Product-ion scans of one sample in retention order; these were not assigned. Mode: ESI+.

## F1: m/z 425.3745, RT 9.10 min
{"peaks": [[121.148, 6], [199.103, 10], [211.131, 48], [212.166, 9], [225.170, 6], [237.181, 6], [241.187, 6], [243.064, 6], [245.150, 5], [251.113, 14], [253.119, 7], [263.184, 8], [265.196, 8], [267.148, 9], [269.146, 72], [270.064, 8], [283.130, 13], [285.181, 5], [293.219, 5], [301.132, 7], [305.162, 5], [319.317, 8], [323.186, 7], [337.165, 33], [355.165, 13], [377.251, 14], [379.254, 16], [380.270, 8], [389.165, 14], [389.307, 5], [395.221, 14], [397.278, 6], [405.332, 7], [407.274, 100], [408.300, 39], [409.237, 6]]}

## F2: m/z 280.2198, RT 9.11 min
{"peaks": [[105.099, 3], [121.088, 7], [122.098, 3], [123.098, 3], [131.116, 3], [133.038, 3], [135.095, 10], [138.055, 6], [147.125, 3], [148.032, 6], [149.987, 4], [153.097, 10], [154.112, 3], [157.105, 3], [161.126, 7], [163.055, 6], [168.055, 4], [174.094, 3], [179.225, 4], [180.037, 100], [180.993, 5], [182.089, 20], [189.087, 7], [197.011, 3], [206.059, 3], [221.161, 3], [230.071, 9], [231.058, 3], [234.928, 3], [243.168, 2], [245.238, 31], [249.116, 7], [251.205, 3], [261.073, 5], [263.239, 47], [264.271, 3]]}

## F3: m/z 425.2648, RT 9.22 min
{"peaks": [[211.140, 21], [217.178, 21], [227.166, 11], [229.158, 11], [251.192, 8], [253.136, 9], [259.143, 12], [267.078, 9], [269.159, 24], [270.278, 8], [283.139, 14], [293.183, 10], [297.172, 10], [299.101, 14], [307.189, 9], [309.200, 8], [321.222, 10], [323.182, 8], [325.195, 8], [335.202, 27], [336.216, 8], [337.208, 21], [339.176, 16], [353.176, 38], [375.239, 15], [377.245, 32], [378.276, 15], [387.249, 14], [389.259, 11], [393.229, 25], [394.280, 10], [395.280, 20], [405.228, 100], [406.228, 42], [407.244, 57], [408.219, 12]]}

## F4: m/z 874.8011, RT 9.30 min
{"peaks": [[364.074, 3], [549.225, 57], [550.214, 10], [575.287, 8], [581.188, 5], [628.168, 11], [629.206, 5], [638.137, 6], [656.176, 9], [692.308, 3], [694.306, 4], [708.263, 4], [709.215, 7], [710.320, 5], [720.264, 5], [728.295, 6], [730.288, 21], [738.257, 12], [739.306, 4], [740.315, 11], [756.259, 47], [757.259, 9], [774.351, 9], [794.385, 5], [820.366, 7], [825.358, 7], [838.381, 29], [839.322, 7], [842.420, 17], [843.367, 9], [854.439, 6], [854.989, 4], [855.362, 6], [856.341, 100], [856.779, 4], [857.338, 15]]}

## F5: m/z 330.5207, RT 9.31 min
{"peaks": [[212.053, 3], [225.153, 2], [256.185, 3], [268.190, 4], [294.246, 65], [295.040, 4], [295.265, 10], [300.231, 8], [312.231, 100], [313.235, 27]]}

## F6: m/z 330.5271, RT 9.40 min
{"peaks": [[107.145, 4], [125.022, 3], [140.990, 6], [166.022, 4], [170.055, 8], [217.209, 2], [222.084, 4], [232.991, 3], [264.146, 2], [265.172, 6], [275.084, 3], [279.082, 3], [294.319, 36], [295.212, 10], [300.116, 2], [301.350, 5], [311.161, 10], [312.254, 100], [313.329, 24], [321.807, 2]]}

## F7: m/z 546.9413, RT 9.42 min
{"peaks": [[429.098, 8], [456.063, 2], [459.159, 4], [470.044, 6], [471.024, 22], [472.021, 8], [473.056, 3], [487.067, 46], [488.066, 17], [498.209, 2], [502.083, 17], [503.017, 7], [504.112, 3], [513.041, 4], [529.021, 100], [530.050, 26], [531.048, 2]]}

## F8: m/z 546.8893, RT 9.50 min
{"peaks": [[262.051, 4], [290.130, 3], [343.206, 21], [393.137, 18], [429.168, 12], [430.279, 3], [470.070, 4], [471.012, 18], [472.062, 5], [485.040, 2], [487.063, 53], [488.048, 19], [502.055, 8], [503.052, 8], [528.274, 6], [529.064, 100], [530.064, 32]]}

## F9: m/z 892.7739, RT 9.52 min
{"peaks": [[328.159, 8], [575.211, 3], [577.228, 2], [712.258, 3], [727.207, 2], [730.273, 79], [731.348, 4], [738.308, 3], [756.280, 17], [757.290, 2], [774.260, 13], [820.290, 5], [838.391, 15], [839.301, 2], [843.230, 3], [856.298, 27], [857.370, 2], [871.277, 3], [872.468, 5], [873.012, 4], [873.553, 18], [874.257, 100], [874.822, 10], [875.117, 3]]}

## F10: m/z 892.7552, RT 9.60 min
{"peaks": [[326.223, 2], [328.179, 13], [575.266, 5], [577.309, 2], [607.042, 2], [612.198, 3], [624.755, 3], [625.145, 5], [712.282, 2], [730.304, 63], [731.301, 24], [738.203, 11], [739.324, 5], [755.969, 3], [756.290, 27], [757.273, 10], [774.297, 14], [775.046, 4], [789.294, 3], [791.265, 3], [820.366, 10], [821.347, 4], [825.407, 3], [837.782, 3], [838.353, 20], [839.334, 9], [843.031, 3], [855.544, 2], [856.356, 55], [856.824, 2], [857.026, 2], [857.350, 11], [873.086, 4], [873.586, 6], [874.380, 100], [875.320, 25]]}

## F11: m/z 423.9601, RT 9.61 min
{"peaks": [[211.106, 12], [213.146, 7], [225.099, 12], [227.123, 7], [229.127, 13], [247.126, 7], [251.213, 10], [255.159, 9], [263.112, 7], [265.137, 15], [281.126, 11], [283.131, 19], [299.131, 13], [301.143, 11], [309.203, 9], [311.151, 9], [317.176, 8], [319.202, 19], [323.128, 12], [334.227, 9], [335.219, 12], [336.165, 8], [337.197, 22], [355.169, 7], [361.302, 8], [377.256, 11], [379.269, 24], [387.237, 15], [389.249, 16], [393.274, 11], [395.304, 9], [397.257, 8], [404.207, 8], [405.244, 48], [406.221, 12], [407.266, 100]]}

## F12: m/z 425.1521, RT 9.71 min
{"peaks": [[156.126, 6], [161.126, 4], [169.099, 20], [170.129, 4], [171.159, 24], [172.114, 4], [209.137, 13], [211.127, 10], [225.144, 5], [227.131, 19], [228.060, 5], [229.162, 97], [230.164, 15], [231.120, 4], [244.067, 9], [245.166, 11], [255.143, 5], [267.152, 21], [281.116, 6], [283.194, 9], [285.135, 6], [295.157, 4], [307.247, 4], [309.198, 5], [311.160, 6], [319.158, 11], [320.189, 4], [323.155, 7], [337.213, 19], [377.253, 5], [379.205, 5], [389.235, 15], [405.255, 12], [407.269, 100], [408.226, 28], [409.208, 4]]}

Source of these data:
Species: Fungi
Acquired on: amaZon X
Preparation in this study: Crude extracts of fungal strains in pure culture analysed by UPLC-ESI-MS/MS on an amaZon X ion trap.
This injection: material: crude extract of pure fungal culture; method: UPLC-ESI-MS/MS, amaZon X; setting: root endosphere isolate
Dataset: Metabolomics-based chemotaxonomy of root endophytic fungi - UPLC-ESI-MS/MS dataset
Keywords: Endophytes, Fungi
